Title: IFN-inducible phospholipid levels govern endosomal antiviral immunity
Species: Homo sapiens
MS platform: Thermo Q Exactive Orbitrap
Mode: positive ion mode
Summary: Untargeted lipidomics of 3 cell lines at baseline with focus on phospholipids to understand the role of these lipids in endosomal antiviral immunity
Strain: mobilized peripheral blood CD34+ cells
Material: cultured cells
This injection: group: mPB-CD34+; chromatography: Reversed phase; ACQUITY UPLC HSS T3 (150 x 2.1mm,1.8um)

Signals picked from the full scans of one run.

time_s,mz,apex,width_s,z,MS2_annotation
64,352.9593,5.0e5,6,-,
64,792.9643,4.7e5,3,-,
64,926.9793,4.7e5,5,-,
64,686.9573,4.6e5,6,-,
64,1006.9421,4.6e5,5,-,
64,268.9741,4.4e5,7,-,
64,630.9608,4.2e5,5,-,
64,567.9895,4.0e5,5,-,
64,1239.0193,4.0e5,3,-,
64,589.9610,3.8e5,5,-,
64,1041.0197,3.7e5,4,-,
64,795.5114,3.4e5,3,-,
64,802.9940,3.2e5,3,-,
64,850.9634,3.1e5,3,-,
64,884.9993,3.0e5,3,-,
64,788.0010,3.0e5,3,-,
64,492.9416,2.7e6,8,1,
64,574.9440,1.9e6,8,-,
64,514.9240,1.8e6,8,1,
64,269.0100,1.4e6,6,-,
64,270.9560,1.1e6,8,-,
64,604.9554,7.4e5,6,-,
64,218.9429,4.7e5,5,-,
64,650.9813,4.7e5,6,-,
64,694.9036,4.5e5,6,-,
64,784.9766,4.5e5,6,-,
64,508.9155,4.3e5,5,-,
64,732.9834,3.8e5,6,-,
64,866.9793,3.3e5,5,-,
64,712.9622,3.1e5,5,-,
64,526.9873,2.9e5,5,-,
64,978.9927,2.8e5,5,-,
64,268.9485,2.2e5,3,-,
65,350.9176,5.6e6,9,1,
65,432.9209,1.9e6,9,1,
65,410.9387,1.1e6,9,-,
65,530.8978,2.9e5,3,-,
65,590.9169,2.8e5,6,-,
65,500.9081,1.9e5,5,-,
66,268.9150,5.1e6,10,1,
66,246.9328,2.8e6,10,-,
66,328.9357,2.5e6,9,1,
66,538.9681,1.1e6,6,-,
66,620.9708,7.9e5,7,1,
66,366.8915,7.5e5,8,-,
66,702.9733,7.2e5,7,-,
66,344.9098,4.4e5,6,-,
66,186.9881,3.0e5,2,-,
66,336.9016,2.7e5,7,-,
66,448.8948,2.5e5,6,-,
66,716.8845,2.2e5,3,-,
66,554.9419,1.8e5,3,-,
66,606.9551,1.6e5,4,-,
66,363.9542,1.4e5,5,-,
66,205.9565,1.4e5,3,-,
66,304.8918,1.1e5,3,-,
67,292.9591,2.1e6,6,1,
67,284.8885,1.2e6,6,-,
67,180.9037,1.2e6,6,-,
67,374.9622,1.1e6,5,1,
67,456.9650,1.0e6,7,1,
67,388.8731,3.8e5,6,-,
67,308.9330,3.7e5,5,-,
67,470.8766,2.9e5,5,-,
67,183.9744,2.8e5,5,-,
67,344.9842,2.6e5,8,-,
67,552.8793,2.4e5,4,-,
67,634.8819,1.7e5,5,-,
67,472.9393,1.7e5,4,-,
67,390.9363,1.6e5,4,-,
67,310.0401,1.6e5,5,-,
67,442.9495,1.6e5,4,-,
67,254.8987,1.5e5,4,-,
67,202.8857,1.4e5,5,-,
67,636.9440,1.3e5,3,-,
67,281.9517,1.2e5,7,-,
67,226.9876,1.8e6,5,1,
67,128.9535,1.1e6,5,-,
67,531.0013,4.4e5,5,1,
67,306.8706,4.1e5,7,-,
67,390.9936,3.4e5,5,-,
67,242.9616,3.0e5,5,-,
67,613.0049,2.4e5,5,-,
67,472.9966,1.8e5,5,-,
67,156.0421,1.6e5,10,-,
67,524.9523,1.6e5,5,-,
67,206.0552,1.5e5,5,-,
67,278.9439,1.3e5,3,-,
68,284.9929,3.9e5,5,-,
68,448.9984,3.2e5,5,-,
68,144.9273,2.5e5,5,-,
68,308.9906,2.3e5,5,-,
68,144.9847,2.2e5,5,-,
68,262.9815,2.0e5,9,-,
68,308.9071,1.4e5,5,-,
68,250.9491,1.4e5,4,-,
68,173.0784,1.3e5,4,-,
68,167.0079,1.2e5,4,-,
68,158.9219,1.2e5,6,-,
68,212.9721,1.1e5,5,-,
68,366.9950,1.1e5,4,-,
68,404.8474,1.1e5,5,-,
69,217.1047,4.5e5,5,-,
69,184.0735,2.2e5,17,-,
69,226.9043,1.4e5,5,-,
69,140.0682,1.3e5,5,-,
70,140.1046,6.3e5,8,1,
71,261.1310,4.3e5,4,1,
71,154.1203,3.9e5,7,1,
71,305.1572,2.3e5,4,-,
71,277.1050,1.2e5,4,-,
72,157.0836,1.8e5,4,-,
82,226.1803,2.9e5,4,-,
82,266.1728,1.9e5,4,-,
82,244.1909,1.7e5,4,-,
82,130.1592,1.5e5,6,1,C8H20N+
83,210.1351,3.6e5,5,-,
85,382.8660,1.5e5,29,-,
89,316.2120,4.2e5,5,1,C16H30NO5+
99,183.0782,5.9e5,4,-,
99,184.0820,1.5e5,262,-,
99,159.0418,1.2e5,4,1,
99,155.0469,1.1e5,4,-,
112,485.3590,1.5e5,5,1,
138,140.0020,1.1e5,268,-,
141,181.0285,3.6e5,245,-,
143,466.1759,1.4e5,5,1,
156,140.9859,1.9e5,320,-,
160,200.9968,1.3e5,319,-,
165,445.2336,3.6e5,4,1,
165,387.1804,1.3e5,4,1,
167,199.9992,5.6e5,343,-,
167,199.0014,3.2e5,330,-,
176,158.1541,1.5e5,5,1,
209,200.0595,3.4e5,548,-,
224,343.2957,2.8e5,4,1,
226,383.2686,2.4e6,5,1,
226,455.3877,8.8e5,4,1,
226,441.3721,7.1e5,4,1,
226,412.3203,6.7e5,2,-,
226,311.1263,4.9e5,5,1,
226,426.3357,3.8e5,4,-,
226,469.4035,3.1e5,4,1,
226,471.3831,1.5e5,4,-,
226,599.2635,1.2e5,4,1,
226,485.3983,1.1e5,4,-,
227,354.2852,2.6e5,55,1,C17H40NO6+
244,301.2851,5.5e5,5,1,
265,169.1700,1.2e6,119,-,C10H21N2+
276,274.2741,1.1e5,51,1,C16H36NO2+
290,304.2999,1.5e6,9,1,C21H38N [M]+
293,279.1592,2.6e5,53,1,
295,170.1541,3.8e5,191,-,
301,478.3218,1.5e5,8,1,
302,149.0235,2.4e5,41,1,
302,854.5833,1.2e5,23,1,
304,170.1540,4.0e5,9,-,
306,810.5571,2.0e5,24,1,C41H80NO14+
308,766.5309,2.9e5,24,1,
309,169.1700,1.2e6,16,-,
309,170.1540,3.8e5,6,-,
313,722.5047,3.9e5,22,1,
315,645.4108,5.2e5,5,1,C36H57N2O8+
315,604.3845,1.7e5,4,1,
315,609.3398,1.4e5,4,1,
317,678.4786,4.9e5,22,1,
318,230.2480,3.0e5,64,-,
318,635.4559,1.9e5,25,1,
319,329.3163,1.6e5,7,1,
323,634.4525,5.2e5,24,-,Nonoxynol-9; C33H60O10 [M+NH4]+
328,590.4264,5.4e5,24,1,C31H60NO9+
328,170.1540,4.0e5,16,-,
331,546.4003,5.3e5,22,1,C29H56NO8+
332,170.1540,4.0e5,11,-,
337,502.3740,4.0e5,23,1,C27H52NO7+
337,666.4339,1.4e5,5,1,
339,458.3476,2.7e5,23,1,
343,170.1540,3.9e5,5,-,
343,499.3743,1.3e5,22,1,C27H51N2O6+
346,600.4682,1.1e5,22,-,C30H66NO10+
348,170.1540,4.0e5,5,-,
348,414.3214,1.2e5,22,1,C23H44NO5+
348,455.3481,1.4e5,22,-,
351,556.4421,1.5e5,20,1,
354,170.1540,4.2e5,13,-,
355,496.3399,1.6e5,4,1,C24H51NO7P+
357,512.4161,1.6e5,22,1,C26H58NO8+
357,332.3312,6.3e5,11,1,
357,209.2013,2.9e5,78,1,
361,658.5101,1.4e5,13,1,
362,468.3898,1.7e5,20,1,
365,197.2013,2.4e6,126,1,
366,170.1540,3.9e5,4,-,
366,614.4840,2.1e5,11,1,
368,424.3633,1.1e5,20,1,C22H50NO6+
368,496.3401,3.9e5,4,1,LPC 16:0; C24H50NO7P [M+H]+
372,570.4578,2.8e5,11,1,C29H64NO9+
377,526.4317,3.6e5,11,1,C27H60NO8+
381,522.3558,2.0e5,4,1,LPC 18:1; C26H52NO7P [M+H]+
383,326.3782,2.0e5,11,1,
384,482.4053,3.5e5,12,1,
386,170.1540,4.2e5,22,-,
386,169.1700,1.2e6,77,-,
390,438.3790,2.3e5,13,1,
390,480.3087,1.4e5,5,1,
394,628.4995,1.5e5,9,1,
394,410.3741,1.5e5,10,1,
395,170.1540,4.2e5,11,-,
399,584.4734,2.0e5,9,1,
403,650.4391,1.4e5,7,1,
405,540.4472,2.7e5,9,1,
412,496.4210,2.8e5,9,1,
412,146.1540,4.6e5,214,-,C8H20NO+
419,452.3946,2.0e5,13,1,
432,153.1387,4.6e5,258,-,C9H17N2+
434,412.3898,1.5e5,13,1,
443,170.1540,4.6e5,33,-,
447,430.3892,1.1e5,7,1,
454,153.1387,5.1e5,23,-,C9H17N2+
456,444.3796,1.0e6,5,1,
456,408.3084,1.8e5,5,1,
457,228.1959,3.0e5,5,1,C13H26NO2+
468,153.1387,4.7e5,30,-,C9H17N2+
470,444.3796,8.7e5,5,1,
470,228.1960,3.2e5,5,1,C13H26NO2+
470,408.3083,1.3e5,5,1,
482,146.1540,5.6e5,67,-,C8H20NO+
489,235.2380,4.3e6,221,1,
489,249.2537,3.1e6,243,1,
489,221.2224,1.5e6,192,1,
489,170.1540,5.0e5,34,-,
489,310.3104,3.2e5,5,1,
489,207.2068,2.1e5,167,1,
491,169.1700,1.5e6,103,-,
491,381.2975,1.7e5,5,1,
498,153.1387,4.5e5,21,-,C9H17N2+
500,336.3261,1.4e5,5,1,
503,391.2842,6.2e5,5,1,
503,449.3375,1.8e5,5,1,
503,413.2662,1.5e5,5,1,
503,149.0234,1.4e5,7,1,
507,393.2977,1.6e5,4,1,
507,371.3157,5.0e5,5,1,Di(2-ethylhexyl) adipate; C22H42O4 [M+H]+
511,170.1540,5.5e5,20,-,
512,169.1700,1.7e6,21,-,
521,170.1540,6.0e5,11,-,
522,902.5752,2.5e5,5,1,
522,625.5192,1.4e5,5,1,
522,907.5305,1.2e5,5,1,
528,170.1540,7.1e5,7,-,
529,338.3416,9.1e6,5,1,
529,360.3236,9.8e5,4,1,
529,675.6761,2.5e5,4,1,
529,321.3153,1.8e5,5,1,
530,419.3156,2.2e5,16,1,
539,170.1540,7.6e5,11,-,
539,169.1700,2.1e6,30,-,
539,139.9880,2.2e5,163,-,
539,880.5907,1.8e5,7,1,PI 36:2; C45H83O13P [M+NH4]+
539,603.5346,1.7e5,7,1,
542,904.5905,1.0e6,5,1,
542,170.1540,7.5e5,4,-,
542,627.5346,6.3e5,5,1,
542,909.5458,5.3e5,5,1,
542,887.5640,3.3e5,5,1,
542,931.5279,1.7e5,5,1,
543,675.5434,1.4e5,5,1,SM 32:1;O2; C37H75N2O6P [M+H]+
544,433.3314,1.2e5,12,1,
549,906.6063,1.1e5,5,1,PI 38:3; C47H85O13P [M+NH4]+
550,169.1700,2.1e6,9,-,
551,170.1540,7.7e5,9,-,
551,704.5226,1.4e5,9,1,PC 30:1; C38H74NO8P [M+H]+
553,754.5380,2.0e5,6,1,
555,932.6222,1.4e5,5,1,
556,730.5382,3.0e5,8,1,PC 32:2; C40H76NO8P [M+H]+
557,605.5503,1.7e5,5,1,C39H74O5 [M+H-H2O]+
557,882.6064,1.5e5,5,1,PI 36:1; C45H85O13P [M+NH4]+
558,170.1540,8.1e5,7,-,
558,780.5537,3.4e5,8,1,C44H78NO8P [M+H]+
559,447.3471,4.1e5,12,1,
560,169.1700,2.4e6,11,-,
560,219.0905,1.8e5,150,-,
562,340.3577,1.2e5,4,1,
562,756.5538,2.7e5,16,1,PC 34:3; C42H78NO8P [M+H]+
562,366.3733,1.9e5,4,1,
562,531.4082,1.5e5,4,1,
562,589.4613,1.3e5,4,1,
564,806.5694,4.0e5,7,1,PC 38:6; C46H80NO8P [M+H]+
567,169.1700,2.3e6,5,-,
569,703.5747,3.6e6,5,1,
569,725.5566,8.2e5,5,1,
569,810.5319,1.2e5,5,1,
570,706.5381,5.9e5,7,1,PC 30:0; C38H76NO8P [M+H]+
570,728.5201,1.3e5,7,1,
571,169.1700,2.4e6,4,-,
572,790.5607,1.6e5,15,1,
574,732.5534,1.9e6,7,1,
574,754.5355,3.6e5,7,1,
576,832.5825,1.4e5,14,1,C48H82NO8P [M+H]+
577,219.0302,2.5e5,176,-,
578,782.5688,2.8e6,6,1,
578,804.5508,5.1e5,5,1,
578,858.6002,3.8e5,5,1,
578,705.5902,3.3e5,5,1,
579,758.5689,3.0e6,8,1,PC 34:2; C42H80NO8P [M+H]+
579,780.5509,5.5e5,8,1,
579,865.5286,1.1e5,8,1,
581,790.5356,1.4e5,4,1,C45H77NO8P+
581,808.5843,3.4e6,6,1,
581,830.5663,6.0e5,6,1,C46H82NO8P [M+Na]+
581,835.6037,2.2e5,14,-,
583,762.5035,1.7e5,4,1,
583,686.5564,1.3e5,6,1,
583,740.5223,8.5e5,4,1,
584,784.5843,2.4e6,7,1,
584,806.5663,4.3e5,7,1,
584,834.6001,3.9e5,15,-,C48H85NO8P+
584,716.5223,3.5e5,7,1,C39H75NO8P+
586,169.1699,2.7e6,15,-,
586,766.5376,2.5e6,5,1,
586,170.1540,9.7e5,28,-,
586,788.5192,4.8e5,5,1,C43H76NNaO8P+
586,1194.8179,2.7e5,4,1,
586,746.5692,1.8e5,7,1,
586,1235.8445,1.6e5,4,1,
586,810.5016,1.2e5,5,1,
588,742.5379,9.0e5,7,1,
588,764.5191,1.8e5,7,1,
589,772.5852,1.3e5,8,1,C43H83NO8P+
589,159.0189,1.1e5,161,-,
591,748.5274,1.4e5,4,1,
593,833.5860,1.3e5,7,-,
593,792.5533,3.7e5,15,1,
593,731.6059,1.5e5,6,1,C41H84N2O6P+
593,860.6154,1.2e5,13,1,
595,734.5690,1.8e6,6,1,
595,756.5512,2.8e5,7,1,
595,768.5893,2.3e5,6,1,
595,746.5092,3.4e5,5,1,
596,724.5272,1.8e6,5,1,
596,782.5664,1.3e6,7,1,C42H82NNaO8P+
596,836.6155,1.1e6,10,1,
596,794.6049,2.9e5,6,1,
596,867.5436,2.2e5,7,1,
596,858.5968,1.6e5,10,1,
596,798.5403,1.3e5,7,1,
597,760.5844,8.9e6,5,1,PC 34:1; C42H82NO8P [M+H]+
597,818.6372,4.3e5,5,1,
597,772.5246,1.6e5,7,1,C43H76NNaO7P+
598,750.5428,8.4e5,6,1,
598,184.0733,1.2e5,11,-,
600,786.5999,5.9e6,8,1,PC 36:2; C44H84NO8P [M+H]+
600,718.5378,1.4e6,5,1,
600,808.5820,8.3e5,7,1,
600,794.5690,7.4e5,8,1,C45H81NO8P+
600,844.6530,2.8e5,7,1,
600,740.5199,2.2e5,5,1,
600,816.5506,1.3e5,9,1,C45H80NNaO8P+
600,810.5997,1.8e6,5,1,C46H84NO8P [M+H]+
600,832.5822,2.6e5,5,-,
600,893.5590,1.3e5,7,1,
601,912.6472,1.3e5,6,1,
602,169.1699,2.9e6,22,-,
602,744.5534,2.7e6,6,1,
602,170.1539,1.0e6,20,-,
602,766.5352,4.7e5,7,1,
603,862.6314,2.3e5,7,1,
603,768.5532,6.6e6,5,1,
603,790.5343,9.9e5,5,1,
603,812.6141,5.6e5,12,1,PC 38:3; C46H86NO8P [M+H]+
603,812.5163,1.4e5,5,1,
605,714.5875,2.0e5,5,1,
610,183.1857,1.9e6,132,-,C11H23N2+
610,771.5725,3.4e5,6,1,
610,792.5505,1.5e5,6,-,
610,776.5578,1.4e5,17,1,C45H79NO7P+
612,746.6051,3.6e5,7,1,
612,702.5430,2.3e5,5,1,
613,838.6305,2.2e5,12,1,
615,752.5583,2.7e6,5,1,
615,774.5403,5.0e5,5,1,
615,759.6371,1.2e5,7,1,
615,796.5845,9.8e5,5,1,C45H83NO8P+
615,762.6001,5.2e5,7,1,
615,778.5740,5.1e5,9,1,
615,864.6469,2.3e5,9,1,C50H90NO8P [M+H]+
615,818.5662,1.8e5,5,1,C45H82NNaO8P+
617,720.5535,2.4e5,5,1,
617,531.4408,1.3e5,10,1,
617,728.5585,1.1e5,7,1,
619,788.6156,1.4e6,7,1,PC 36:1; C44H86NO8P [M+H]+
619,811.6679,5.1e5,7,1,
619,890.6626,1.7e5,9,1,C52H92NO8P [M+H]+
619,746.5691,3.1e6,5,1,
619,768.5513,5.8e5,6,1,
620,814.6313,3.2e5,7,1,PC 38:2; C46H88NO8P [M+H]+
620,772.5845,2.5e5,7,1,
622,169.1699,3.3e6,26,-,
622,183.1856,2.2e6,24,-,C11H23N2+
622,750.5580,1.5e6,4,1,
